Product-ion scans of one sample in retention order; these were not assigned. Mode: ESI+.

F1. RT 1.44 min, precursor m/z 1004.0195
strong (>30%): 485.5001 533.5231 698.9339 883.7048 943.9952
medium (5-30%): 84.9145 99.9845 213.1170 221.0374 297.2335 309.1810 605.9150 659.1810 660.9745 663.2161 680.9838 714.1273 724.0098 750.2793 773.7660 791.8732 809.1259 813.3121 816.5427 843.9752 852.3217 868.3585 909.0411 933.1917 944.0866 944.2150 944.9996 945.8535 946.7835 947.8609 949.3740

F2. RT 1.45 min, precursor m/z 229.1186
strong (>30%): 97.9879 115.0933 118.0875 118.9660 128.9463 140.0689 142.9886 181.9539 183.1138 184.1200 207.1463 210.0620 224.1024 229.1147
medium (5-30%): 125.0932 199.9900 210.9796

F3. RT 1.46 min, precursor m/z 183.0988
strong (>30%): 106.9429 113.9632 116.0063 125.0577 139.0938 140.9035 141.9563 149.0229 150.0371 159.9663 165.0894 183.0990
medium (5-30%): 131.9745 154.0565 160.9831
weak (<5%): 142.1125

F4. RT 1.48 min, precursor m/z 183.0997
strong (>30%): 183.1006
medium (5-30%): 84.9568 97.9693 101.9492 105.0285 113.9629 114.9570 123.0177 124.8955 125.9825 139.9868 140.9603 141.9597 143.0174 143.9585 143.9967 146.9496 151.0133 158.9740 159.0184 159.9704 160.9832 161.9752 162.0128 162.0337 163.9365 165.0461 165.1075 165.1662 172.9666 178.9565

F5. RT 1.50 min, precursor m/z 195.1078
strong (>30%): 135.0531 136.0719
medium (5-30%): 82.0292 104.9919 116.9788 134.9408 136.9164 137.0747 138.1737 152.9478 159.0435 172.9731 175.9785 176.9481 176.9852 178.0027 186.8371

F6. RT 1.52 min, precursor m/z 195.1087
strong (>30%): 135.0541 136.0725 141.0618 152.0268 173.9632
medium (5-30%): 83.9733 86.0990 135.0078 136.0079 136.1309 137.0733 153.0855 154.0862 157.0357 164.0561

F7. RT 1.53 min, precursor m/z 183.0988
strong (>30%): 141.9583 183.1004
medium (5-30%): 88.9532 88.9738 97.9880 112.9590 113.9589 114.1395 125.9802 126.9442 130.9597 133.9763 142.0177 143.9536 143.9917 159.9698 161.9688 165.0358 165.0920 166.9499 177.9839 180.0356 181.0644
weak (<5%): 153.0560

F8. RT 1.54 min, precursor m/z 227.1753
strong (>30%): 114.0920 227.1771
medium (5-30%): 83.0464 95.0474 97.0590 107.8663 109.1072 111.0792 113.1091 113.9780 115.0806 115.1041 118.0827 125.0555 139.9631 151.9556 153.8912 158.9681 160.0306 162.0042 163.9465 167.9356 173.1535 178.0821 179.9929 181.9541 183.0368 183.1149 184.9646 186.9810 187.1687 198.9624 205.9688 208.9481 210.1544 223.0855

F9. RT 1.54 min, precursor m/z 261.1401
strong (>30%): 85.0484 114.0906 115.0870 116.9637 132.1051 137.0630 138.8289 141.0216 159.0885 187.0354 218.9314 227.9869 238.9446 245.0831
medium (5-30%): 243.2247

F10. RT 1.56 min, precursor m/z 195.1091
strong (>30%): 136.0740
medium (5-30%): 105.0448 105.0876 129.0412 135.0538 137.1119 147.8356 151.0401 155.0877 186.0575 188.9743

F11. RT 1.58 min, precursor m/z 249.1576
strong (>30%): 136.0733
medium (5-30%): 135.0499 135.0598 135.0639 136.0984 137.0816 137.1329 150.1322 154.0840 166.0876 179.0975 191.2148 216.1242 227.0900 230.1362 232.0743 236.9841 245.1049 247.0768 249.1593
weak (<5%): 154.8105

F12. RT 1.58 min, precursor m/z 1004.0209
strong (>30%): 519.5181 698.3459 735.9777 896.9636 943.9847
medium (5-30%): 185.0741 543.4929 559.9741 632.9411 655.9025 659.5903 660.3210 738.0186 763.1481 773.3243 792.3219 795.2189 799.8809 843.9588 876.6724 900.6604 903.9583 921.6122 923.0135 934.4995 942.7499 944.0931 945.0093 945.0841 961.0234
weak (<5%): 694.8289 978.4518

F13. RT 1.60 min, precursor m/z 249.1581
strong (>30%): 136.0741
medium (5-30%): 135.0520 137.0784 165.0255 201.9864 203.2065 204.0722 227.1108 233.1085 245.0612 249.1547

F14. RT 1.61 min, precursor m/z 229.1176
strong (>30%): 183.1122 186.9483 198.1409 229.1171
medium (5-30%): 89.0639 111.0855 114.0906 115.0934 118.0854 124.0056 128.9509 129.9510 132.0979 136.0728 136.9535 147.1134 157.0805 162.0016 163.9338 174.0680 196.1331 206.0030 209.1119 211.1214 220.7508 226.9370

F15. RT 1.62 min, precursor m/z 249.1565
strong (>30%): 135.0512 136.0734 249.1553
medium (5-30%): 125.0643 134.1079 137.0731 154.1849 163.0234 198.9507 204.0778 210.0015 219.1108 227.0089 228.1160

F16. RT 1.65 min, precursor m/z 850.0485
strong (>30%): 185.0848 360.9445 451.9525 452.9521 550.4184 675.9661 807.9965 809.0093 850.0449
medium (5-30%): 238.8676 245.9321 249.0030 321.9455 339.9478 369.1677 431.9482 472.9829 497.9594 502.7864 520.8015 523.9379 543.9562 635.9615 638.9594 655.9899 659.6870 678.7231 733.0072 733.0772 789.9774 794.8314 798.0645 807.8199 810.0234 820.2983 847.9323

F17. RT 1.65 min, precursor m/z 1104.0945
strong (>30%): 183.1004
medium (5-30%): 129.1293 129.9080 161.8017 180.0595 181.0804 184.1032 185.0749 187.9504 265.1431 320.9186 345.6925 392.8855 465.0490 489.5449 569.7917 569.9199 578.8047 582.8358 806.1306 847.6833 871.4033 882.0151 895.8018 931.9045 934.8698 943.9874 944.0627 945.0064 967.2540 1005.9343 1006.9249 1026.1257 1057.9047
weak (<5%): 184.2145 916.9622

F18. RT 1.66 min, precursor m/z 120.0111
strong (>30%): 78.9847 109.0386 120.0126

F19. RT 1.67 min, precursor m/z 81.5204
strong (>30%): 79.0172

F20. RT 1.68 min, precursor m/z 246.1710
strong (>30%): 135.0523 136.0740 176.0890 246.1694
medium (5-30%): 99.0421 131.1600 137.1677 154.0762 187.1018 187.1063 197.0197 197.0392 199.1387 203.0335 205.1389 224.1144 229.1203

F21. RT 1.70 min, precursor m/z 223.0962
strong (>30%): 97.9682 141.9583 180.9411 200.9756 207.1034 214.1519 216.0654 223.0986
medium (5-30%): 152.9574 200.0096 207.1492 207.1950

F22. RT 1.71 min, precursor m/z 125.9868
strong (>30%): 84.9598 118.0048 124.0498
medium (5-30%): 78.9971 82.0740 97.9978 125.9845
weak (<5%): 112.8997

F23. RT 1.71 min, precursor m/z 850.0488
strong (>30%): 807.9999 809.0177
medium (5-30%): 161.0284 220.9634 226.9129 232.9232 248.9487 260.0732 297.9402 319.9322 339.9403 347.9962 348.9801 352.0073 359.9512 368.9688 431.9521 451.9717 471.9537 475.8635 508.2237 533.8539 533.9826 544.9305 544.9723 563.9527 584.0028 655.9628 664.8920 675.9685 714.8024 755.9994 801.4894 807.5990 811.0197 847.9318

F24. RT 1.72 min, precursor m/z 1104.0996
strong (>30%): 181.0822 183.0991
medium (5-30%): 140.8278 169.1903 184.0985 185.0798 185.1902 186.0790 259.1086 664.9935 688.5562 696.1601 709.3463 714.1589 787.8036 828.4464 881.7308 942.5958 943.7074 943.9843 944.6119 944.9970 946.0795 946.4833 949.0243 987.6357 1005.9523 1011.9666 1055.3630 1065.0575 1066.0314
weak (<5%): 185.2199 884.8696 885.1477 925.5516 942.7423

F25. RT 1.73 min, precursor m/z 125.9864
strong (>30%): 84.9624 114.5349

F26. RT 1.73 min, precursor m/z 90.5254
strong (>30%): 88.0225
medium (5-30%): 79.0211

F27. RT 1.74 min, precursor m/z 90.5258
strong (>30%): 79.0168 88.0227

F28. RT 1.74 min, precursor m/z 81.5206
strong (>30%): 79.0180

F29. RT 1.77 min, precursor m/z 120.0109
strong (>30%): 92.0581 120.0120
medium (5-30%): 84.9641 96.9930 115.0038 116.0277

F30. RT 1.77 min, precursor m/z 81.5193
strong (>30%): 79.0166

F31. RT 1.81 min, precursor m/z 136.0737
strong (>30%): 136.0732
medium (5-30%): 133.9765
weak (<5%): 105.1282 115.9676 120.0793

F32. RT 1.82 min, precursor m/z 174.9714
strong (>30%): 96.9982 101.0093 106.9921 115.0933 122.0224 134.9468 156.9806 170.9515 174.9699
medium (5-30%): 150.0150 158.0003 159.9449

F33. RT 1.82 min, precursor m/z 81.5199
strong (>30%): 79.0169
medium (5-30%): 79.5673

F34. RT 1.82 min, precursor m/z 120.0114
strong (>30%): 78.9847 88.0270 97.0256 120.0117
medium (5-30%): 96.9943 108.0170

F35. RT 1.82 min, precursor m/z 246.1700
strong (>30%): 101.9550 135.0508 135.0754 136.0695 143.1075 154.0885 156.9682 158.1140 171.0972 187.0993 191.9164 199.0741 203.0306 228.0708 246.1735
medium (5-30%): 216.9668

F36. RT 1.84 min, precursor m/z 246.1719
strong (>30%): 210.1368 246.1719
medium (5-30%): 85.0263 135.0503 136.0750 136.0912 159.1159 167.0371 182.8833 187.0979 188.1684 223.9982

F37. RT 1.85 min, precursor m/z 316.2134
strong (>30%): 83.0481 102.0913 145.9048 169.1308 205.9657 209.1002 227.8755 239.1380 244.9551 278.8993 316.2159
medium (5-30%): 86.0951 159.0632 180.9465 215.0521 238.8029 299.0294

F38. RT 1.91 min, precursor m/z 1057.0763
strong (>30%): 943.9904 944.9946
medium (5-30%): 114.1032 132.1114 136.0541 136.0721 205.0846 207.1004 250.8988 392.0104 401.1756 465.9840 516.9772 588.3990 590.6590 635.7302 642.0291 684.7411 720.9249 736.6672 768.7614 882.4455 893.9268 894.9558 895.3485 921.9992 944.1228 945.0519 951.8508 952.2006 1006.9554 1008.8054 1026.9977 1040.6636

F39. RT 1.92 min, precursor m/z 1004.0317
strong (>30%): 171.0633 471.1589 487.9966 699.8750 704.0220 710.9044 796.8224 820.1893 943.9887 944.9833
medium (5-30%): 475.1130 534.8560 605.4007 609.3809 641.7772 657.9557 667.0474 693.6486 753.4692 792.4045 807.9774 835.3070 843.9458 922.9999 945.9631 946.0184 947.6339 949.6860 955.2471 958.3785

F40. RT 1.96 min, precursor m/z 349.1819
strong (>30%): 136.0217 142.9815 151.1133 175.8568 182.0478 185.0820 201.1222 205.0961 232.9262 238.1058 239.1319 240.9994 272.8837 279.0223 290.1915 305.1862 327.1766 327.6804 327.7200 329.9055 346.9878 347.1471 347.1953
medium (5-30%): 314.9959 331.9063

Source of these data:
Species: Homo sapiens
MS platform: maXis
Extract: ethanol-water (1:1)
Clinical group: healthy
Material: hand skin swab
Method: C18 reverse phase, ESI positive, maXis
Title: Trace detection of skin molecules on objects Volunteers 1-11 MS/MS Data
